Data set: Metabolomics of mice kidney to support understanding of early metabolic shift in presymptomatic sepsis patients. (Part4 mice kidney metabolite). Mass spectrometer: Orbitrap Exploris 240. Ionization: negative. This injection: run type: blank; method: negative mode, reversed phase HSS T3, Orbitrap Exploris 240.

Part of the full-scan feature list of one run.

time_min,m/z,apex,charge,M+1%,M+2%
0.04,347.832,5.2e4,-,-,-
0.10,257.819,6.6e4,-,-,-
0.11,199.805,7.1e4,-,-,-
0.11,157.863,3.8e4,-,-,-
0.11,169.834,3.0e4,-,-,-
0.14,123.878,8.8e4,-,-,-
0.14,241.083,3.5e4,-,-,-
0.15,165.844,9.0e4,-,-,-
0.15,159.897,6.0e4,-,-,-
0.15,255.822,5.4e4,-,-,-
0.15,210.880,5.3e4,-,-,-
0.15,179.842,4.6e4,-,-,-
0.15,128.871,2.6e4,-,-,-
0.15,283.856,2.2e4,-,-,-
0.15,265.890,2.2e4,-,-,-
0.15,259.816,2.0e4,-,-,-
0.16,230.843,5.7e4,-,-,-
0.16,349.829,3.6e4,-,-,-
0.17,238.875,8.2e4,-,-,-
0.17,234.924,7.2e4,-,-,-
0.17,289.935,3.4e4,-,-,-
0.17,191.867,2.8e4,-,-,-
0.17,159.860,2.4e4,-,-,-
0.17,124.891,2.2e4,-,-,-
0.17,232.859,2.2e4,-,-,-
0.17,346.827,2.0e4,-,-,-
0.19,226.900,6.9e4,-,-,-
0.19,219.951,5.2e4,-,-,-
0.19,88.933,4.0e4,-,-,-
0.19,482.811,2.5e4,-,-,-
0.19,165.933,2.1e4,-,-,-
0.20,646.686,4.3e4,-,-,-
0.20,539.788,3.4e4,-,-,-
0.20,89.941,2.4e4,-,-,-
0.20,673.705,2.4e4,-,-,-
0.21,498.785,9.9e4,1,17,-
0.21,654.720,8.9e4,1,32,-
0.21,257.914,8.8e4,-,-,-
0.21,184.957,5.8e4,-,-,-
0.21,660.710,5.6e4,-,-,-
